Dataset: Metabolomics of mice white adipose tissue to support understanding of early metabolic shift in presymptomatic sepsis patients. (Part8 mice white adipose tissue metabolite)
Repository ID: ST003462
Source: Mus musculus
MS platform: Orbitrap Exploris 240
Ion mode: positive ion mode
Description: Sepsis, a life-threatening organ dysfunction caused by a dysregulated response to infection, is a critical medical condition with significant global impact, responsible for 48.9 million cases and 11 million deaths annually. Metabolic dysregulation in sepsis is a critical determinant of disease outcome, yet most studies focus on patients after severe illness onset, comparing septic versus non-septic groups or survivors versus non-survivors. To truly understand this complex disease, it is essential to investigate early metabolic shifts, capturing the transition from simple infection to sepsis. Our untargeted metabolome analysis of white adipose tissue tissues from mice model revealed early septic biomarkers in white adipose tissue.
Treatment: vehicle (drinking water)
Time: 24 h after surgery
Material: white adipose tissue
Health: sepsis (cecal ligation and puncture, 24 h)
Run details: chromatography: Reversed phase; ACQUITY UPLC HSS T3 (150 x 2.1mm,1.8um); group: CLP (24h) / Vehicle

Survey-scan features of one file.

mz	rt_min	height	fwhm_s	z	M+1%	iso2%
80.049	4.30	2.5e6	26	1	6	-
112.051	4.38	1.7e6	3	-	-	-
182.081	4.40	2.2e6	3	1	9	-
165.055	4.40	9.7e5	3	1	10	-
158.154	4.44	2.8e6	3	1	9	-
307.083	4.50	3.7e6	3	2	23	-
613.159	4.50	1.5e6	3	1	27	-
118.086	4.50	1.1e6	15	-	-	-
202.180	4.52	5.1e7	3	1	12	1
282.119	4.52	1.8e6	4	1	12	-
261.144	4.53	1.5e6	3	-	-	-
248.149	4.54	4.1e6	3	1	12	-
153.041	4.55	2.6e6	3	1	6	-
171.149	4.60	1.8e7	3	1	9	-
113.035	4.60	8.5e6	3	1	4	1
267.059	4.60	7.0e6	3	1	9	-
245.077	4.60	2.8e6	3	1	10	-
327.682	4.68	9.9e5	2	2	32	-
118.086	4.69	1.0e6	4	-	-	-
123.055	4.72	8.5e7	3	1	6	-
307.025	4.72	1.4e6	3	1	9	41
185.165	4.73	6.8e6	4	1	11	-
194.118	4.76	8.4e6	8	1	12	1
118.086	4.76	1.0e6	9	-	-	-
218.139	4.77	6.9e6	4	1	11	1
219.712	4.77	3.1e6	3	2	26	-
339.059	4.81	9.0e5	3	-	-	-
252.159	4.87	9.2e5	10	1	15	-
118.086	4.92	1.0e6	11	-	-	-
132.958	5.05	9.9e5	20	-	-	-
137.046	5.06	4.4e7	3	1	6	-
269.088	5.06	1.4e7	3	1	11	1
537.169	5.06	1.4e7	3	1	23	5
559.151	5.06	7.2e6	3	1	24	-
262.165	5.06	3.8e6	3	1	12	-
307.044	5.06	1.6e6	4	1	12	7
291.070	5.07	5.0e6	5	1	10	1
223.118	5.09	1.1e6	23	1	10	-
151.096	5.15	5.8e6	3	1	7	-
89.060	5.15	1.9e6	3	1	5	-
293.244	5.18	8.5e5	3	1	15	-
243.183	5.20	1.1e6	3	2	28	-
99.044	5.20	8.5e5	4	-	-	-
208.133	5.23	1.3e6	5	1	14	-
152.057	5.25	1.2e6	3	1	6	-
302.196	5.33	3.0e6	4	1	17	-
153.041	5.34	5.9e6	3	1	6	1
285.083	5.34	3.9e6	3	1	11	-
307.065	5.34	1.9e6	3	1	9	-
192.138	5.34	8.9e5	5	1	14	-
132.958	5.37	1.1e6	13	-	-	-
268.104	5.38	5.8e6	3	1	11	1
98.175	5.40	2.3e6	3	1	6	-
243.183	5.42	1.0e7	3	2	29	-
485.359	5.42	2.2e6	3	1	27	5
118.086	5.42	1.0e6	16	-	-	-
252.109	5.45	2.2e6	3	1	9	-
174.136	5.51	1.5e8	3	1	10	1
574.313	5.51	2.2e6	3	1	34	-
274.061	5.51	1.6e6	3	1	11	12
347.265	5.51	8.8e5	3	1	22	-
128.131	5.52	4.9e7	3	1	8	-
127.125	5.52	1.1e7	3	-	-	-
173.130	5.52	9.5e6	3	-	-	-
196.118	5.52	3.7e6	3	1	9	-
157.110	5.52	2.4e6	3	1	11	-
401.185	5.52	1.2e6	3	1	19	20
573.306	5.52	1.1e6	3	-	-	-
137.087	5.52	9.5e5	3	-	-	-
746.435	5.52	9.3e5	3	1	47	11
156.104	5.52	9.2e5	3	-	-	-
232.154	5.53	5.0e6	3	1	11	-
166.086	5.57	9.7e6	3	1	10	-
120.081	5.57	5.9e6	3	1	9	-
232.154	5.61	3.6e6	3	1	12	-
132.958	5.63	1.2e6	8	-	-	-
243.183	5.64	1.2e7	3	2	29	-
485.358	5.64	1.9e6	3	1	29	6
316.212	5.64	1.4e6	3	1	14	-
118.086	5.64	1.0e6	10	1	6	-
302.196	5.66	7.8e6	3	1	16	2
195.123	5.67	2.0e7	3	1	9	1
89.060	5.67	2.1e6	3	1	4	-
133.086	5.67	2.0e6	3	1	6	-
217.105	5.67	9.1e5	3	-	-	-
118.086	5.72	9.7e5	3	-	-	-
384.772	5.75	3.1e6	3	2	48	-
132.958	5.79	1.2e6	9	-	-	-
220.118	5.80	2.2e7	3	1	10	1
242.100	5.80	2.5e6	3	1	9	-
221.170	5.83	1.6e6	3	2	25	-
115.039	5.87	1.3e6	4	-	-	-
132.958	5.88	1.1e6	5	-	-	-
384.772	5.89	3.4e6	3	2	48	-
256.850	5.89	1.2e6	3	3	40	-
316.212	5.90	1.3e7	3	1	18	2
253.128	5.92	1.5e6	3	1	9	2
118.086	5.92	1.0e6	15	-	-	-
293.191	5.94	1.7e6	3	2	33	-
250.093	5.96	1.2e6	3	-	-	-
132.958	5.96	1.2e6	3	-	-	-
239.149	6.01	2.7e7	3	1	11	1
256.175	6.01	2.4e6	3	1	12	-
133.086	6.01	1.6e6	3	1	7	-
132.958	6.01	1.3e6	8	-	-	-
300.199	6.10	2.3e6	4	2	35	-
599.390	6.10	1.3e6	4	1	33	6
159.065	6.15	4.0e6	4	1	8	-
314.181	6.15	1.0e6	3	-	-	-
297.154	6.15	8.9e5	3	-	-	-
188.071	6.16	2.9e6	3	-	-	-
199.058	6.16	1.5e6	6	1	8	-
205.097	6.16	1.5e6	3	1	14	-
316.212	6.17	2.0e7	3	1	18	2
708.076	6.18	2.7e6	3	3	115	-
531.560	6.18	1.6e6	3	-	-	-
531.309	6.18	1.4e6	3	2	78	-
612.665	6.18	1.3e6	3	3	91	-
132.958	6.18	1.2e6	15	-	-	-
118.086	6.18	9.6e5	63	-	-	-
117.055	6.19	1.6e6	4	1	5	-
155.154	6.20	7.2e6	3	1	11	-
300.200	6.21	1.1e7	3	1	9	-
283.175	6.21	9.9e6	3	1	13	2
300.700	6.21	1.3e6	3	-	-	-
135.102	6.22	1.8e6	3	1	6	-
599.390	6.22	1.5e6	3	1	35	8
73.065	6.22	1.1e6	3	-	-	-
89.060	6.22	8.8e5	3	-	-	-
246.170	6.28	4.3e6	3	1	12	1
358.207	6.31	1.2e6	3	1	16	-
441.788	6.32	2.0e6	4	2	52	-
231.170	6.33	9.9e5	3	-	-	-
130.159	6.35	3.1e6	3	1	8	-
114.091	6.36	8.0e6	3	1	6	-
344.228	6.37	7.7e6	3	1	15	2
327.201	6.37	2.5e6	3	1	15	-
272.186	6.38	2.1e6	3	1	13	-
416.228	6.38	8.5e5	3	1	23	-
402.233	6.43	1.5e6	3	1	18	-
234.134	6.46	4.1e6	3	1	11	-
256.116	6.46	9.6e5	3	-	-	-
650.360	6.47	1.8e6	3	3	110	-
388.254	6.49	9.9e6	3	1	20	4
371.228	6.49	9.9e5	3	-	-	-
117.070	6.49	8.9e5	4	1	10	-
205.083	6.49	8.5e5	4	1	14	-
227.175	6.51	3.3e6	3	1	12	-
145.086	6.51	1.3e6	3	-	-	-
185.078	6.51	1.3e6	3	-	-	-
446.260	6.53	9.7e5	3	1	20	-
432.280	6.58	6.2e6	3	1	20	4
331.989	6.61	9.9e5	3	3	59	-
490.286	6.61	8.5e5	3	1	25	-
476.307	6.66	5.1e6	3	1	24	-
850.968	6.67	3.5e6	3	1	6	-
850.467	6.67	1.8e6	3	1	67	-
680.976	6.67	1.2e6	3	-	-	-
238.099	6.68	3.4e7	3	1	14	32
850.717	6.68	3.6e6	3	2	63	-
680.776	6.68	1.5e6	3	-	-	-
430.244	6.69	7.4e6	3	1	24	5
224.084	6.70	3.0e6	3	1	12	32
520.333	6.72	4.1e6	3	1	25	-
275.113	6.72	8.9e5	6	1	13	-
240.181	6.73	1.2e6	3	-	-	-
357.215	6.73	1.0e6	3	2	46	-
564.359	6.78	2.8e6	3	1	29	-
606.314	6.78	9.7e5	3	2	76	-
698.863	6.80	4.3e6	3	2	45	-
698.613	6.80	2.5e6	3	2	136	-
931.148	6.80	2.0e6	3	3	152	-
608.386	6.83	1.7e6	3	1	29	-
170.118	6.84	4.0e6	3	1	10	-
210.110	6.84	1.0e6	3	-	-	-
172.133	6.87	3.4e6	4	1	10	-
194.115	6.87	1.7e6	4	-	-	-
226.141	6.87	1.6e6	3	1	11	-
155.107	6.87	1.6e6	5	1	11	-
173.117	6.87	8.5e5	4	-	-	-
652.412	6.88	9.8e5	3	-	-	-
163.039	6.89	1.0e6	3	-	-	-
159.065	6.90	6.2e6	3	1	8	-
236.113	6.90	4.7e6	3	1	10	-
267.132	6.90	2.4e6	3	1	11	-
200.128	6.90	1.7e6	3	-	-	-
217.107	6.92	1.2e7	3	1	11	-
173.081	6.92	1.3e6	3	-	-	-
350.208	6.93	2.6e6	3	-	-	-
502.786	6.93	9.1e5	3	-	-	-
276.181	6.94	1.2e6	3	-	-	-
662.856	6.95	2.0e6	3	2	70	-
219.063	6.99	9.8e5	3	-	-	-
320.207	7.00	1.4e6	3	-	-	-
423.275	7.01	1.0e6	3	2	37	-
113.060	7.02	1.7e6	3	-	-	-
219.123	7.02	8.8e5	3	-	-	-
445.288	7.04	9.8e5	3	2	42	-
467.301	7.07	9.2e5	3	2	54	-
511.328	7.11	9.0e5	3	2	47	-
241.204	7.12	2.9e6	3	2	33	-
352.160	7.14	2.5e7	3	1	15	2
275.113	7.14	1.2e7	3	1	13	2
357.116	7.14	4.9e6	3	1	14	-
159.065	7.14	2.5e6	5	1	7	-
219.138	7.14	9.2e5	3	-	-	-
229.227	7.16	9.7e5	3	-	-	-
151.112	7.17	1.1e6	5	1	11	-
107.085	7.17	1.1e6	5	-	-	-
209.201	7.18	6.7e6	3	1	13	-
223.130	7.18	1.2e6	4	1	8	-
321.131	7.18	9.0e5	3	-	-	-
251.185	7.21	2.8e6	5	1	12	-
218.211	7.22	4.3e6	3	1	13	-
756.629	7.22	9.7e5	3	-	-	-
756.429	7.22	8.8e5	3	-	-	-
756.830	7.22	8.5e5	3	-	-	-
183.078	7.24	3.8e6	3	-	-	-
155.047	7.24	1.4e6	3	-	-	-
177.112	7.24	1.1e6	3	-	-	-
103.039	7.24	1.0e6	3	-	-	-
199.094	7.24	9.3e5	3	-	-	-
791.921	7.27	8.8e5	3	-	-	-
161.096	7.28	2.6e6	3	-	-	-
151.112	7.28	8.8e5	4	-	-	-
231.207	7.29	1.7e6	3	-	-	-
211.094	7.29	1.3e6	3	-	-	-
225.043	7.29	1.1e6	3	-	-	-
367.238	7.30	2.3e6	3	-	-	-
179.107	7.31	9.8e5	5	-	-	-
163.133	7.32	1.4e7	3	1	9	-
107.070	7.32	6.2e6	3	-	-	-
89.060	7.32	4.3e6	3	-	-	-
172.133	7.32	2.1e6	3	-	-	-
227.125	7.32	1.9e6	3	-	-	-
101.096	7.32	1.4e6	3	-	-	-
155.107	7.32	1.1e6	4	-	-	-
200.074	7.37	1.4e6	3	-	-	-
198.149	7.37	1.3e6	3	-	-	-
171.149	7.38	2.9e7	3	1	11	-
89.071	7.38	1.3e6	3	-	-	-
177.127	7.38	8.8e5	3	-	-	-
322.210	7.39	4.0e6	3	1	14	-
300.228	7.39	3.2e6	3	1	20	-
255.207	7.39	2.6e6	3	-	-	-
254.173	7.39	2.4e6	3	-	-	-
207.159	7.39	1.6e6	3	-	-	-
200.165	7.40	5.5e6	3	1	12	-
222.146	7.40	1.9e6	3	-	-	-
183.138	7.40	1.1e6	3	-	-	-
95.085	7.40	1.1e6	3	-	-	-
119.085	7.41	1.7e6	3	-	-	-
289.212	7.41	1.2e6	3	-	-	-
350.181	7.43	1.9e6	3	-	-	-
309.227	7.48	2.1e6	5	1	16	-
771.036	7.50	1.2e7	3	1	3	-
770.836	7.50	1.0e7	3	1	12	-
771.237	7.50	9.8e6	3	-	-	-
642.698	7.50	9.4e6	3	-	-	-
642.531	7.50	8.4e6	3	3	89	-
771.438	7.50	5.3e6	3	-	-	-
643.032	7.50	4.7e6	3	-	-	-
770.636	7.50	4.7e6	3	1	52	-
642.364	7.50	4.0e6	3	1	23	-
775.432	7.50	1.1e6	3	-	-	-
163.112	7.50	1.0e6	3	-	-	-
775.232	7.50	1.0e6	3	-	-	-
646.362	7.50	9.5e5	3	-	-	-
963.543	7.50	9.1e5	3	-	-	-
963.293	7.50	8.8e5	3	2	72	-
187.126	7.54	9.6e6	3	1	9	-
212.165	7.55	1.3e6	3	-	-	-
300.278	7.55	8.8e5	3	-	-	-
214.090	7.57	1.4e7	3	1	12	5
158.027	7.57	3.2e6	3	-	-	-
236.072	7.57	3.0e6	3	-	-	-
214.180	7.59	2.1e6	3	-	-	-
236.162	7.59	9.4e5	3	-	-	-
268.188	7.59	8.7e5	3	-	-	-
364.197	7.60	7.2e6	3	1	17	-
369.152	7.60	2.8e6	3	-	-	-
287.149	7.60	1.8e6	3	-	-	-
347.170	7.60	1.1e6	3	-	-	-
207.138	7.61	3.1e6	3	-	-	-
247.130	7.61	1.2e6	3	-	-	-
203.128	7.62	1.4e6	3	-	-	-
221.117	7.62	1.1e6	3	-	-	-
216.196	7.62	8.8e5	3	-	-	-
181.122	7.63	1.1e6	3	-	-	-
461.291	7.63	8.5e5	3	-	-	-
505.317	7.64	8.8e5	3	2	51	-
246.243	7.65	6.2e6	3	1	14	-
381.254	7.65	1.2e6	3	-	-	-
223.133	7.66	2.7e6	3	-	-	-
87.044	7.66	2.7e6	3	-	-	-
683.545	7.66	2.1e6	3	3	68	-
683.378	7.66	2.0e6	3	3	82	-
820.053	7.66	1.7e6	3	-	-	-
819.853	7.66	1.5e6	3	-	-	-
820.253	7.66	1.4e6	3	-	-	-
205.143	7.66	1.3e6	3	-	-	-
205.122	7.66	1.3e6	3	-	-	-
820.455	7.66	8.6e5	3	-	-	-
332.161	7.68	2.7e6	3	1	17	-
257.222	7.68	1.2e6	3	-	-	-
384.296	7.69	1.6e6	4	1	18	-
163.075	7.69	1.2e6	3	-	-	-
367.269	7.69	1.2e6	4	-	-	-
812.191	7.69	1.1e6	3	2	60	-
259.238	7.71	1.8e6	3	-	-	-
266.173	7.72	2.1e6	3	-	-	-
217.122	7.72	1.6e6	3	-	-	-
226.180	7.73	1.3e7	3	1	15	-
244.191	7.73	5.2e6	3	-	-	-
251.128	7.73	2.1e6	4	-	-	-
233.117	7.73	1.9e6	5	1	16	-
299.062	7.73	1.6e6	3	-	-	-
277.141	7.73	9.2e5	3	-	-	-
495.224	7.74	1.3e6	3	1	29	-
378.212	7.74	1.2e6	3	-	-	-
113.060	7.75	2.2e6	3	-	-	-
304.175	7.75	2.0e6	3	-	-	-
287.149	7.75	1.0e6	3	-	-	-
228.196	7.76	8.0e7	3	1	14	1
250.178	7.76	2.8e7	4	1	13	-
163.112	7.76	2.4e7	3	1	12	-
282.204	7.76	1.9e7	3	1	15	-
211.169	7.76	6.7e6	3	1	14	-
193.159	7.76	6.4e6	3	1	13	-
135.080	7.76	4.0e6	3	-	-	-
175.148	7.76	3.8e6	4	1	17	-
249.149	7.76	3.1e6	7	-	-	-
229.180	7.76	3.0e6	4	1	14	-
266.152	7.76	2.6e6	4	1	18	-
107.049	7.76	2.3e6	3	-	-	-
149.023	7.76	1.5e6	4	-	-	-
202.078	7.76	1.5e6	13	-	-	-
243.195	7.76	1.5e6	4	-	-	-
177.055	7.76	1.4e6	3	-	-	-
242.211	7.76	1.1e6	3	-	-	-
298.178	7.76	1.1e6	4	-	-	-
235.133	7.77	2.1e6	9	-	-	-
109.101	7.77	1.4e6	4	-	-	-
87.080	7.81	2.2e7	9	-	-	-
223.064	7.83	3.8e7	3	-	-	-
224.063	7.83	5.0e6	3	-	-	-
263.056	7.83	4.9e6	3	-	-	-
225.061	7.83	3.9e6	3	-	-	-
448.218	7.83	1.9e6	3	-	-	-
225.043	7.83	1.5e6	3	-	-	-
237.079	7.83	9.1e5	3	-	-	-
265.104	7.85	1.0e6	3	-	-	-
158.154	7.86	5.0e6	3	1	10	-
442.338	7.87	1.2e6	5	1	25	-
327.008	7.88	1.9e7	3	1	10	94
251.000	7.88	6.1e6	3	1	5	63
331.002	7.88	5.6e6	3	1	10	10
174.992	7.88	1.7e6	3	-	-	-
534.255	7.88	1.2e6	3	-	-	-
87.080	7.89	2.6e7	6	-	-	-
393.286	7.92	6.9e6	3	1	23	-
376.260	7.92	2.3e6	3	1	20	-
620.291	7.95	8.8e5	3	-	-	-
73.065	7.97	8.1e6	56	-	-	-
225.149	7.97	2.5e6	3	1	14	-
83.086	7.98	5.1e6	3	1	6	-
239.162	7.98	5.0e6	3	1	13	-
199.169	7.98	4.4e6	4	1	13	-
81.070	7.98	1.3e6	4	-	-	-
139.148	7.98	1.1e6	3	-	-	-
87.080	8.01	2.9e7	8	-	-	-
338.342	8.01	9.6e6	20	1	24	3
209.154	8.01	1.5e6	3	-	-	-
225.196	8.01	1.2e6	3	-	-	-
274.274	8.02	3.2e7	3	1	17	1
360.324	8.02	2.6e6	21	-	-	-
371.240	8.02	1.0e6	72	-	-	-
198.185	8.05	1.3e6	3	-	-	-
97.076	8.07	1.3e6	88	-	-	-
288.290	8.07	1.0e6	7	-	-	-
227.201	8.07	8.5e5	4	-	-	-
87.080	8.08	2.9e7	7	-	-	-
415.212	8.08	2.8e7	3	1	28	4
432.238	8.08	1.7e7	3	1	26	5
446.254	8.08	1.8e6	3	1	22	-
119.086	8.08	1.1e6	3	-	-	-
302.269	8.08	1.1e6	3	-	-	-
437.194	8.08	1.0e6	3	-	-	-
219.138	8.09	2.7e6	3	1	15	-
616.177	8.09	2.4e6	3	1	37	-
249.206	8.09	1.7e6	5	1	19	-
72.081	8.10	6.0e6	65	-	-	-
287.269	8.13	1.0e7	3	1	18	2
231.159	8.13	3.3e6	3	1	12	-
171.102	8.13	2.1e6	3	-	-	-
288.290	8.14	3.9e6	3	1	18	-
227.164	8.14	2.1e6	4	1	14	-
209.154	8.14	1.6e6	4	1	14	-
256.227	8.16	2.9e6	3	1	15	-
221.117	8.16	1.4e6	3	-	-	-
